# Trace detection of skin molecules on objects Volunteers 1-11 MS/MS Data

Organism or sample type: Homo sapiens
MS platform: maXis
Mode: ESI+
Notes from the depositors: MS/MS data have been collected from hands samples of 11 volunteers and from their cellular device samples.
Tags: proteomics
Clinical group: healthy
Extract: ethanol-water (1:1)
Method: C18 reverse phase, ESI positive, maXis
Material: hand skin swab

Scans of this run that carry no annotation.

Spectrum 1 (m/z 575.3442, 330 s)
mz = [299.1654, 337.1055, 300.1674, 231.1221, 338.0953, 255.0823, 377.1822, 266.2335, 227.1242, 331.1284, 473.2242, 301.1663, 278.1769, 317.1770, 301.7295, 416.9433, 296.2820, 151.1054, 299.3642, 339.1090, 543.3238]
intensity = [100, 59, 33, 17, 15, 12, 12, 12, 11, 11, 9, 8, 8, 8, 6, 6, 6, 6, 5, 5, 4]

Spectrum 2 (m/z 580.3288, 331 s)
mz = [337.1034, 338.1077, 577.3580, 578.3546, 559.2565, 152.9298, 205.2031, 299.1600, 280.1074, 303.0575, 180.0878, 340.1203, 263.1240, 321.1468]
intensity = [100, 19, 17, 7, 5, 5, 5, 5, 5, 5, 5, 4, 4, 4]

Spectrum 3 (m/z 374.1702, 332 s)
mz = [255.2320, 333.1384, 351.1527, 256.2402, 169.0215, 315.1259, 240.9946, 353.1766, 351.3214, 287.2002, 194.2395, 241.1490, 141.1250, 269.2795, 352.1530, 334.1426, 353.1394, 369.1635, 336.1415, 351.1127, 157.1445, 368.1100]
intensity = [100, 55, 49, 29, 26, 25, 24, 20, 20, 19, 19, 18, 17, 17, 16, 15, 15, 15, 14, 14, 14, 14]

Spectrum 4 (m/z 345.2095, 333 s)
mz = [327.1976, 345.2107, 282.2152, 119.0874, 333.3398, 179.0778, 106.9695, 288.2343, 113.0540, 240.2357, 104.9733, 287.1548, 343.1646, 313.1464, 328.2016, 263.1789, 303.0923, 330.3219, 328.9353, 303.1892, 340.0584, 339.3326]
intensity = [100, 66, 35, 34, 31, 31, 28, 28, 27, 27, 26, 26, 23, 22, 22, 22, 20, 19, 17, 17, 17, 14]

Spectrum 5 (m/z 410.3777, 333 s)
mz = [410.3754, 376.3141, 367.1910, 101.0693, 109.1050, 306.1226, 370.1660, 176.1542, 161.1363, 167.1444, 367.1416, 331.0995, 377.3175, 393.3588, 338.3405, 349.1331, 350.3307, 321.3184, 254.2477, 333.3125, 258.9980, 391.3614]
intensity = [100, 55, 29, 23, 21, 21, 20, 20, 19, 19, 18, 18, 17, 17, 16, 16, 16, 16, 15, 15, 14, 14]

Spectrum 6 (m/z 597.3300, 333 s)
mz = [321.1478, 322.1515, 85.1017, 193.0910, 322.2924, 111.1189, 296.1486, 351.2321, 323.1420, 449.3144, 324.1746, 321.0333, 323.2679, 224.2380, 141.1652, 179.0736, 320.9763, 579.2477, 365.1778, 235.2038, 225.1264, 338.1173]
intensity = [100, 18, 11, 7, 7, 7, 7, 6, 6, 6, 6, 6, 6, 5, 5, 5, 5, 5, 5, 5, 5, 5]

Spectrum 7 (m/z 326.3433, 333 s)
mz = [326.3423, 101.1093, 324.2879, 143.1666, 142.1618, 235.2068, 268.2997, 100.1238, 268.2659, 89.0602, 137.0555, 283.8682, 102.1318, 281.2438, 282.2754, 324.7931, 311.2206, 324.1482, 258.7932, 306.0634]
intensity = [100, 11, 9, 9, 9, 8, 8, 8, 8, 8, 7, 7, 7, 7, 7, 7, 5, 4, 3, 1]

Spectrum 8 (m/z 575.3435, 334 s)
mz = [299.1670, 337.1105, 258.3039, 301.1650, 336.9261, 401.1997, 208.1310, 263.1125, 300.1686, 555.2051, 361.1602, 572.3752, 351.1538, 453.0615, 334.1464, 532.0620, 340.1904, 299.2060, 321.1513, 302.0751, 561.2857, 529.1162]
intensity = [100, 19, 19, 17, 16, 15, 14, 14, 14, 14, 13, 13, 13, 13, 12, 12, 12, 12, 12, 11, 10, 9]

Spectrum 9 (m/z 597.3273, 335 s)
mz = [321.1483, 322.1471, 337.1052, 99.1134, 323.1450, 337.1561, 338.1026, 322.2638, 249.1581, 100.1218, 509.1333, 215.1238, 595.3067, 320.8515, 299.1613, 127.1490, 133.0157, 165.0681, 339.1176, 395.2346, 559.3273, 249.7769]
intensity = [100, 28, 11, 10, 10, 9, 8, 7, 7, 6, 6, 6, 6, 6, 5, 5, 5, 5, 5, 5, 5, 5]

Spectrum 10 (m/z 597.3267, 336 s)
mz = [321.1472, 322.1523, 337.1007, 235.1303, 338.1088, 323.1378, 338.1402, 236.1469, 340.1424, 594.0333, 125.1306, 247.1590, 249.1610, 139.1448, 155.1760, 207.0977, 97.1040, 323.2318, 571.0812, 329.4077, 183.0706, 127.1454]
intensity = [100, 29, 19, 13, 12, 11, 9, 9, 8, 8, 8, 8, 8, 7, 7, 7, 7, 7, 7, 7, 7, 7]

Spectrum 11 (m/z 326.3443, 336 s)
mz = [324.2517, 326.3404, 268.2594, 317.1675, 323.7863, 121.1011, 267.1817, 323.9581, 324.2992, 307.2542, 107.0846, 93.0741, 321.9815, 324.0977, 102.9696]
intensity = [100, 55, 13, 12, 9, 8, 8, 8, 7, 7, 6, 6, 5, 5, 5]

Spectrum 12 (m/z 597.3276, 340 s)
mz = [321.1473, 323.1482, 322.1521, 582.2335, 297.2893, 221.1306, 594.0165, 258.2750, 595.2672, 97.1040, 298.2915, 125.1374, 393.0983, 559.2990, 305.2203, 324.2592, 325.2483, 261.1244, 303.2480, 396.2434, 234.7799, 253.1420]
intensity = [100, 12, 12, 10, 9, 9, 8, 8, 7, 7, 7, 7, 7, 7, 7, 7, 7, 6, 6, 6, 6, 6]

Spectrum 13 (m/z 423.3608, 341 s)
mz = [320.2960, 423.3582, 210.1933, 383.1229, 321.2998, 171.1770, 205.1547, 270.2857, 194.2451, 322.2891, 394.2861, 406.7000, 154.9780, 175.1314, 236.9394, 359.1371, 421.2388, 337.1269, 355.1631, 376.1940, 169.2051, 252.8794]
intensity = [100, 41, 21, 18, 17, 16, 14, 14, 14, 13, 13, 13, 13, 12, 12, 12, 12, 12, 12, 12, 11, 11]

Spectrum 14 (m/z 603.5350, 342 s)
mz = [302.2646, 226.2159, 324.2528, 289.1906, 323.1462, 223.1611, 149.8513, 189.1154, 305.1806, 227.2201, 303.1971, 523.3492, 601.3342, 298.2846, 479.2441, 165.1243, 228.2616, 246.1440, 583.2801, 161.1110, 600.8851, 306.1712]
intensity = [100, 83, 53, 22, 22, 20, 20, 19, 18, 17, 17, 17, 17, 16, 16, 16, 16, 15, 15, 15, 14, 14]

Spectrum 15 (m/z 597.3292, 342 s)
mz = [321.1491, 324.2548, 322.1452, 146.0966, 494.2370, 333.1509, 323.1713, 321.1935, 505.0800, 362.1738, 193.0992, 334.0118, 219.1741, 293.1340, 323.1481, 555.3315, 597.3369, 298.2949, 508.0478, 428.1614, 325.2447, 356.8528]
intensity = [100, 34, 33, 31, 27, 24, 22, 21, 21, 21, 20, 19, 18, 18, 18, 17, 17, 17, 17, 16, 15, 15]

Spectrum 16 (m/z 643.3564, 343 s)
mz = [253.2147, 324.2516, 333.1812, 128.8263, 586.4355, 454.2986, 226.2229, 335.1688, 272.2217, 413.2682, 107.0827, 637.8661, 289.2211, 334.1805, 349.1740, 355.2093, 340.2271, 368.3926, 341.2624, 357.1498, 169.1172, 354.2054]
intensity = [100, 18, 13, 11, 10, 10, 10, 10, 9, 9, 9, 9, 9, 8, 8, 8, 8, 8, 7, 7, 7, 7]

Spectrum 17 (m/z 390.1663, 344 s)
mz = [287.1854, 367.1468, 385.1556, 241.1484, 269.2442, 388.3379, 243.1653, 358.2446, 386.1633, 85.0981, 324.2585, 349.1394, 358.1543, 269.1889, 195.1028, 270.2467, 220.9800, 213.1130, 225.1653, 387.1356, 261.1632, 214.0809]
intensity = [100, 71, 70, 47, 47, 44, 41, 39, 38, 37, 37, 37, 36, 35, 34, 33, 32, 31, 31, 31, 30, 30]

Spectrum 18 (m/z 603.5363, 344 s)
mz = [226.2153, 302.2704, 324.2476, 227.2198, 303.2775, 172.1727, 565.7950, 601.8176, 291.1457, 305.1631, 120.1019, 374.1180, 104.9612, 193.8713, 285.1263, 325.2450, 164.9252, 387.2256, 524.4286, 413.2603, 325.1410, 404.2133]
intensity = [100, 51, 49, 31, 30, 15, 14, 14, 13, 13, 13, 12, 12, 12, 12, 11, 10, 10, 10, 10, 9, 9]

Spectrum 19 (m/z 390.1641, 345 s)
mz = [367.1436, 269.2515, 388.3532, 220.9718, 333.1498, 349.1743, 243.1604, 385.1555, 305.1971, 368.1624, 261.1761, 260.1646, 245.0690, 345.8153, 99.1155, 113.0646, 288.1873, 123.0097, 241.1592, 158.9350, 270.3057, 287.1902]
intensity = [100, 72, 64, 63, 61, 55, 50, 50, 49, 49, 48, 46, 45, 45, 45, 42, 42, 40, 39, 37, 37, 36]

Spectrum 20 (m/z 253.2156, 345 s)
mz = [253.2180, 222.1376, 111.1148, 236.2086, 83.0901, 140.0428, 127.0739]
intensity = [100, 31, 30, 25, 25, 25, 17]

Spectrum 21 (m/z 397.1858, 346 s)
mz = [355.1524, 351.1514, 333.1411, 357.1508, 352.1508, 281.2490, 315.1273, 369.1585, 356.1523, 395.2350, 334.1545, 353.1595, 362.1856, 335.2893, 297.2932, 335.1692, 353.6595, 201.1693, 332.0958, 356.1811, 144.9308, 343.1575]
intensity = [100, 56, 39, 39, 35, 34, 30, 29, 28, 28, 28, 25, 24, 24, 21, 20, 20, 19, 19, 19, 19, 19]

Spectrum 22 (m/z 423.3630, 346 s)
mz = [320.2968, 355.1529, 113.0266, 224.1191, 254.2098, 174.0463, 321.3048, 402.1409, 322.3142, 305.7402, 376.2061, 142.9360, 322.1178, 331.2157, 303.1584, 299.6985, 252.1781, 302.1619, 345.0908, 352.3516, 353.1772, 420.0442]
intensity = [100, 26, 19, 19, 18, 18, 16, 15, 14, 14, 14, 14, 13, 13, 11, 11, 11, 11, 10, 10, 10, 10]

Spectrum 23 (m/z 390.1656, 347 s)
mz = [287.1912, 367.1497, 305.2048, 269.2493, 243.1628, 259.1646, 387.7267, 388.3472, 277.0405, 369.1834, 349.1284, 351.1616, 176.9515, 315.3501, 203.9631, 220.9770, 156.0372, 202.9559, 169.1949, 75.0580, 261.1775, 230.1708]
intensity = [100, 69, 49, 48, 46, 37, 33, 32, 32, 32, 31, 31, 30, 30, 29, 29, 28, 28, 26, 25, 25, 24]

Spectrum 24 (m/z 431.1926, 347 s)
mz = [367.1455, 287.1915, 385.1535, 349.1352, 269.1778, 369.1392, 368.1444, 305.2039, 386.1546, 321.1450, 225.1524, 239.1397, 166.0894, 288.1915, 121.9982, 200.0593, 244.1591, 374.7799, 296.9434, 258.9341, 429.2077, 259.1403]
intensity = [100, 68, 67, 49, 39, 34, 32, 29, 27, 24, 21, 19, 19, 19, 16, 16, 16, 16, 16, 15, 15, 15]

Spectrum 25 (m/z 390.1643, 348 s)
mz = [287.1938, 269.2486, 243.1652, 368.1541, 305.1978, 385.1563, 288.1987, 349.1429, 270.2609, 388.3388, 113.1323, 358.1317, 367.1488, 239.1397, 170.2054, 305.2395, 376.1326, 388.2164, 270.1814, 350.2639, 270.2925, 314.6794]
intensity = [100, 87, 82, 65, 64, 61, 59, 54, 53, 51, 41, 41, 41, 39, 39, 38, 36, 35, 34, 34, 34, 32]

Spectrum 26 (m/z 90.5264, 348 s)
mz = [88.0232, 90.5246, 79.0168]
intensity = [100, 30, 25]

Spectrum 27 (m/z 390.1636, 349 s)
mz = [388.3429, 269.2468, 385.1557, 287.1875, 367.1499, 349.1364, 269.1764, 160.1322, 303.0681, 368.1496, 372.3772, 289.2347, 305.2000, 243.1580, 222.1433, 261.1756, 350.2079, 366.1286, 185.1244, 203.9658, 228.9021, 75.9271]
intensity = [100, 78, 57, 51, 51, 35, 32, 26, 26, 25, 24, 23, 23, 22, 21, 20, 19, 18, 18, 18, 17, 17]

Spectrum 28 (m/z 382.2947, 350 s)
mz = [382.2934, 296.2871, 142.9383, 179.1870, 296.3067, 379.4298, 339.3839, 294.9417, 325.1409, 195.0888, 367.1454, 287.1885, 312.2074, 280.1575, 313.1217]
intensity = [100, 26, 16, 15, 15, 13, 13, 12, 11, 10, 9, 9, 8, 2, 2]

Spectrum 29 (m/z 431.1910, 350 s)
mz = [367.1463, 385.1562, 287.1882, 349.1329, 243.1612, 225.1546, 261.1762, 368.1434, 241.1469, 259.1549, 226.1482, 223.1351, 269.1813, 270.1888, 305.2020, 288.1877, 386.1562, 307.2093, 218.9799, 367.2178, 198.8430, 390.1635]
intensity = [100, 54, 37, 37, 22, 21, 20, 19, 18, 16, 15, 15, 14, 13, 13, 13, 12, 12, 9, 9, 9, 9]

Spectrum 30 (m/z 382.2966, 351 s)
mz = [382.2927, 83.0882, 337.3241, 107.0765, 350.7737, 369.1984, 338.7502, 349.2705, 330.0327, 296.2854, 360.2574, 182.1113, 321.1611, 287.1884, 361.1790, 380.7519, 186.9228, 379.1661, 335.2161, 214.9925, 320.7589, 341.1705]
intensity = [100, 20, 16, 15, 14, 13, 12, 12, 12, 11, 11, 10, 10, 10, 10, 9, 9, 9, 7, 7, 4, 2]

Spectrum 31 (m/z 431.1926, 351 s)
mz = [367.1441, 385.1564, 287.1894, 368.1499, 305.2015, 349.1417, 243.1622, 386.1583, 269.1778, 225.1559, 350.1517, 183.0250, 310.8277, 223.1272, 413.2842, 282.2686, 260.1483, 367.2025, 367.6942, 145.1055, 98.9827, 158.9924]
intensity = [100, 62, 59, 32, 30, 28, 25, 18, 17, 13, 12, 11, 11, 11, 11, 10, 9, 9, 9, 9, 9, 9]

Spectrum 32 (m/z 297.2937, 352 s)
mz = [297.2969, 295.1912, 295.2185, 95.0882, 125.1264, 257.2503, 294.8974, 217.0946, 267.0034]
intensity = [100, 42, 34, 29, 27, 24, 22, 13, 8]

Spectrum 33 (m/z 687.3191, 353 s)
mz = [355.1551, 297.2395, 687.3109, 671.0477, 297.2964, 377.1918, 399.1762, 530.7969, 133.0869, 382.2945, 405.1656, 325.2809, 660.7013, 193.0801, 298.2410, 356.1735, 608.4274, 633.1885, 635.0416, 356.1453, 398.1345, 323.2324]
intensity = [100, 57, 45, 21, 21, 20, 19, 18, 18, 18, 17, 17, 17, 16, 16, 16, 15, 15, 15, 15, 15, 14]

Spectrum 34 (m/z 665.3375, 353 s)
mz = [355.1524, 563.9657, 243.1485, 580.0573, 409.3035, 646.7580, 356.1629, 312.0635, 339.1459, 355.2432, 356.0271, 483.2454, 558.0678, 617.3640, 357.1530, 623.3579, 391.1492, 240.1496, 621.3682, 156.9877, 661.4019, 149.1001]
intensity = [100, 37, 32, 30, 28, 28, 27, 24, 23, 23, 23, 23, 23, 23, 22, 22, 22, 21, 21, 21, 21, 20]

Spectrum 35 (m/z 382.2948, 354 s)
mz = [382.2918, 273.1546, 97.0963, 361.1718, 136.0585, 89.0584, 380.1859, 294.6857, 326.2968, 268.3277, 323.0393, 339.1350, 380.0230, 108.8849, 379.1241, 318.9984, 298.2334]
intensity = [100, 9, 9, 8, 8, 8, 7, 7, 7, 6, 6, 6, 5, 4, 4, 4, 1]

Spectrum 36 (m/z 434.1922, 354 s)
mz = [411.1733, 393.1617, 331.2144, 261.1761, 429.1935, 287.1862, 395.1561, 243.1683, 412.1856, 402.1647, 331.1179, 223.1366, 413.1773, 350.1821, 394.1860, 289.1807, 314.2209, 403.1824, 259.1839, 386.2947, 403.6897, 241.1338]
intensity = [100, 73, 70, 48, 46, 38, 37, 36, 31, 28, 27, 24, 24, 24, 24, 23, 23, 22, 22, 22, 22, 21]

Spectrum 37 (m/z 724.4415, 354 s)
mz = [433.1564, 399.1813, 724.4521, 400.1754, 399.2584, 287.1584, 524.2693, 89.0603, 713.4815, 401.1789, 565.7572, 117.0883, 227.1995, 379.3332, 452.1606, 598.1980, 640.0535, 400.2366, 513.1013, 534.7587, 645.3577, 505.3487]
intensity = [100, 93, 76, 47, 45, 41, 36, 34, 34, 33, 33, 32, 32, 32, 32, 31, 31, 30, 30, 30, 30, 30]

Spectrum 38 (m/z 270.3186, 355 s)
mz = [270.3179, 189.1676, 163.9739, 158.9625, 99.9926, 125.0953, 125.1264, 176.9710, 236.2697, 200.0735]
intensity = [100, 48, 43, 33, 30, 30, 30, 29, 29, 5]

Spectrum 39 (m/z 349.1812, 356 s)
mz = [349.1769, 289.1628, 157.0824, 275.0151, 256.1033, 192.1968, 243.1796, 292.1953, 330.1921, 187.0264, 347.1926, 290.1591, 291.3494, 250.1545, 270.2469, 287.1787, 237.8651, 303.1653, 85.1018, 200.1832]
intensity = [100, 67, 40, 40, 38, 34, 33, 33, 33, 32, 32, 31, 30, 28, 26, 23, 17, 11, 10, 8]

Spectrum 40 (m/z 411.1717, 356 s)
mz = [411.1723, 225.1535, 297.2201, 409.2858, 302.0409, 232.0788, 157.0027, 365.1516, 95.0882, 262.1799, 313.2019, 288.1907, 323.3171, 311.1859, 333.2131, 269.1853, 331.2099, 371.1811, 395.1837, 132.0999, 243.1688, 261.1729]
intensity = [100, 66, 52, 52, 49, 47, 45, 45, 44, 43, 41, 40, 40, 39, 39, 38, 38, 38, 36, 35, 35, 35]

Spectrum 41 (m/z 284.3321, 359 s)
mz = [284.3296, 271.1761, 113.1323, 282.2755, 201.1805, 202.9078, 267.2601, 282.3289, 243.1361, 203.8154, 190.1206]
intensity = [100, 19, 18, 18, 16, 16, 16, 15, 13, 12, 12]

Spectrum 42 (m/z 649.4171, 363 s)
mz = [649.4109, 338.2628, 449.2387, 199.1266, 200.7887, 227.2025, 339.2524, 316.9239, 454.2186, 337.0982, 211.2069, 450.2619, 478.1744, 226.2202, 297.2390, 243.1689, 381.1678, 641.3728, 335.2020, 412.1910, 542.4210, 647.3472]
intensity = [100, 13, 5, 5, 5, 4, 4, 4, 4, 4, 4, 4, 4, 4, 4, 4, 4, 4, 3, 3, 3, 3]

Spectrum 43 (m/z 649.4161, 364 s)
mz = [649.4130, 338.2675, 349.1779, 297.2519, 407.2660, 484.1465, 283.1584, 287.1819, 382.2910, 341.2663, 435.2570, 248.1233, 478.8136, 481.2197, 419.2536, 339.1526, 339.2558, 383.2984, 488.2205, 592.8978, 361.1831, 185.8287]
intensity = [100, 10, 4, 3, 3, 3, 3, 3, 3, 2, 2, 2, 2, 2, 2, 2, 2, 2, 2, 2, 2, 2]

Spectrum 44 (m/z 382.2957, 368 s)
mz = [382.2922, 339.1625, 379.1726, 360.2766, 338.3480, 106.9675, 358.2936, 205.1350, 341.1671, 379.1987, 211.1982, 341.2994, 380.4496, 313.1994, 380.2502, 343.1611, 201.1495, 340.1686, 380.7329, 362.1703, 379.1879, 269.1494]
intensity = [100, 13, 9, 9, 8, 8, 8, 7, 7, 7, 7, 6, 6, 6, 6, 6, 5, 5, 5, 5, 5, 5]

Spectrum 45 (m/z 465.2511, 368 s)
mz = [385.2924, 386.2919, 387.3003, 379.1791, 442.1949, 463.2746, 351.1728, 131.1165, 297.2039, 465.2518, 423.1885, 433.2222, 222.9796, 177.9963, 381.1638, 386.2126, 380.1898, 137.1278, 311.1093, 313.9848, 428.1577, 131.9148]
intensity = [100, 21, 10, 9, 8, 7, 7, 7, 7, 7, 6, 6, 6, 6, 6, 6, 6, 6, 6, 6, 6, 6]

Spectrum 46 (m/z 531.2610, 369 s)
mz = [531.2573, 451.3636, 411.3059, 133.0879, 177.1167, 380.1670, 511.4931, 257.2443, 264.1321, 487.2171, 482.3677, 142.9409, 247.1159, 419.2623, 265.0995, 453.3123, 453.3614, 374.8690, 235.0883, 528.2531, 427.2863, 195.0669]
intensity = [100, 19, 12, 9, 7, 6, 6, 6, 6, 5, 5, 5, 5, 5, 5, 5, 5, 5, 5, 5, 4, 4]

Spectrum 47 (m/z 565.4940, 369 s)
mz = [294.2420, 295.2462, 562.3722, 563.3600, 387.1714, 292.8249, 331.2160, 562.3052, 335.1804, 140.1677, 233.0830, 292.1514, 481.2065, 85.0560, 272.2485, 296.2450, 254.2608, 357.2445, 185.0787, 195.8566, 537.4073, 219.1393]
intensity = [100, 21, 18, 9, 7, 7, 7, 6, 6, 6, 6, 6, 6, 6, 6, 6, 5, 5, 5, 5, 5, 5]

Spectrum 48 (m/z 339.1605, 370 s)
mz = [339.1597, 318.7289, 106.0543, 337.3139, 95.0825, 289.1574, 313.2068, 212.2084, 142.9457, 337.1094, 207.1169, 307.2412, 143.9318]
intensity = [100, 23, 22, 18, 18, 17, 16, 15, 15, 15, 13, 10, 10]

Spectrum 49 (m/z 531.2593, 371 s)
mz = [531.2584, 451.3615, 283.1768, 411.3023, 257.2442, 177.1119, 453.3812, 239.0891, 265.0961, 238.0831, 175.8326, 263.1261, 487.2341, 89.0598, 275.1916, 421.3212, 452.3656, 443.2230, 450.6990, 427.3190, 495.3041, 178.1212]
intensity = [100, 45, 11, 8, 8, 7, 7, 7, 7, 6, 6, 6, 6, 6, 6, 6, 6, 6, 5, 5, 5, 5]

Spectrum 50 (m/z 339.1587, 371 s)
mz = [339.1566, 142.9377, 98.1043, 223.1972, 283.1587, 325.1378, 337.1056, 143.9890, 211.0856, 288.8902, 223.9287]
intensity = [100, 50, 23, 22, 21, 20, 16, 15, 15, 15, 14]

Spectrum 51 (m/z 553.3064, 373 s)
mz = [473.3432, 474.3534, 527.0001, 489.1258, 536.4981, 159.1329, 474.4061, 452.3632, 193.0937, 284.3307, 475.3419, 298.2297, 473.4406, 487.2208, 250.1542, 295.0406, 309.1679, 362.1700, 363.2457, 270.1779, 475.2208, 471.4131]
intensity = [100, 28, 15, 11, 10, 9, 9, 9, 9, 9, 9, 8, 8, 8, 8, 8, 8, 8, 7, 7, 7, 7]

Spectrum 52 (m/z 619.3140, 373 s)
mz = [619.3099, 499.3578, 500.3670, 239.0837, 539.4046, 349.1731, 515.3541, 121.0598, 617.7099, 196.0679, 436.2368, 195.0639, 98.1042, 499.4135, 177.1112, 275.2017, 539.4525, 600.3743, 381.9679, 193.0663, 428.3058, 327.2000]
intensity = [100, 13, 12, 4, 4, 4, 3, 3, 3, 3, 3, 3, 3, 3, 3, 3, 3, 3, 2, 2, 2, 2]

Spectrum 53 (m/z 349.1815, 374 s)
mz = [349.1789, 98.1200, 97.1041, 101.0654, 232.0000, 229.9717, 339.1057, 321.1404, 125.9420, 303.1548, 327.1884, 332.2298, 296.2823]
intensity = [100, 23, 21, 18, 17, 17, 14, 14, 13, 12, 12, 11, 9]

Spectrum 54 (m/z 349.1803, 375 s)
mz = [349.1814, 302.0756, 117.0239, 273.1418, 291.1867, 119.0832, 83.0865, 285.2139, 212.2025, 271.8351, 345.7934, 295.7864, 339.1756, 301.3191]
intensity = [100, 12, 11, 11, 9, 9, 9, 9, 8, 8, 7, 6, 6, 1]

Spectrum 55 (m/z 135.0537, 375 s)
mz = [135.0517, 103.9591, 122.5481]
intensity = [100, 27, 14]

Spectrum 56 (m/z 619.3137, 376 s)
mz = [619.3098, 499.3660, 539.4182, 365.1357, 327.1915, 265.0987, 564.8154, 243.1140, 283.1213, 177.1136, 407.3698, 333.1979, 347.1845, 500.3652, 610.8966, 243.1637, 278.8671, 565.0234, 265.1602, 277.1858, 323.2544, 385.0833]
intensity = [100, 13, 7, 5, 5, 5, 4, 4, 4, 4, 4, 4, 4, 4, 4, 4, 4, 3, 3, 3, 3, 3]

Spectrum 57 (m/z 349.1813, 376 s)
mz = [349.1771, 272.8453, 111.1146, 155.1166, 329.3067, 345.2749]
intensity = [100, 15, 9, 9, 8, 4]

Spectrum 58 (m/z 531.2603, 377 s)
mz = [531.2585, 451.3559, 452.3714, 283.1714, 411.3011, 345.2638, 363.2438, 200.0928, 453.3661, 109.1007, 154.8863, 185.1215, 244.1167, 370.1733, 490.2910, 512.5178, 446.3090, 89.0683, 259.1386, 445.2885, 195.1581, 90.0690]
intensity = [100, 30, 13, 8, 8, 7, 7, 6, 6, 6, 6, 6, 6, 6, 6, 6, 6, 5, 5, 5, 5, 5]

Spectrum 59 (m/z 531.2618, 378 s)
mz = [531.2563, 451.3570, 411.3055, 452.3685, 319.2362, 431.8156, 319.9224, 442.8372, 294.2419, 417.8862, 287.1649, 221.1425, 406.1788, 283.1818, 448.8087, 278.1537, 351.1613, 451.3000, 349.1851, 89.0546, 529.2993, 495.7904]
intensity = [100, 18, 12, 10, 10, 8, 7, 7, 7, 7, 7, 6, 6, 6, 6, 6, 6, 6, 6, 6, 6, 5]

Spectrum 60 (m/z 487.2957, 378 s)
mz = [407.3383, 239.1445, 407.4023, 117.0904, 203.9658, 468.3093, 230.1134, 363.3217, 409.4804, 133.0845, 89.0565, 177.1124, 485.3450, 301.2718, 408.3421, 167.0133, 194.9416, 282.9809, 113.1322, 484.3469, 420.1660, 481.0965]
intensity = [100, 35, 25, 23, 22, 22, 20, 19, 19, 18, 18, 18, 18, 18, 18, 17, 17, 17, 16, 16, 15, 15]

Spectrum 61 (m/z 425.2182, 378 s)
mz = [309.2780, 379.1831, 361.1677, 380.1829, 361.6820, 362.1739, 297.2076, 344.1564, 422.3867, 349.1793, 180.9751, 135.1182, 322.3023, 194.0706, 379.2301, 293.3487, 343.1641, 403.1742, 137.1347, 245.0812, 180.2107, 379.6842]
intensity = [100, 61, 53, 23, 21, 17, 15, 15, 13, 13, 13, 12, 11, 10, 9, 9, 9, 9, 9, 9, 8, 8]

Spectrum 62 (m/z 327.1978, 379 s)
mz = [254.2462, 327.1965, 325.2417, 117.0798, 289.1911, 133.1031, 120.0999, 117.1050, 303.1516, 268.2637, 139.8569, 325.3278, 135.1253, 254.2739, 270.1587, 253.2057, 297.1698, 219.9967, 256.2244, 173.0455]
intensity = [100, 29, 19, 18, 18, 18, 17, 16, 15, 13, 13, 12, 11, 11, 10, 10, 9, 9, 6, 6]

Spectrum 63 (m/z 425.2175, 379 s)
mz = [309.2823, 343.1571, 361.1733, 379.1843, 279.1960, 380.1773, 297.2150, 198.9873, 190.9581, 145.1033, 362.1719, 370.1895, 125.0308, 329.7551, 139.1499, 397.2000, 310.2664, 322.3091, 247.2402, 372.6848, 423.2707, 75.0408]
intensity = [100, 31, 30, 26, 16, 16, 13, 12, 11, 11, 10, 10, 10, 10, 9, 9, 9, 9, 9, 9, 9, 9]
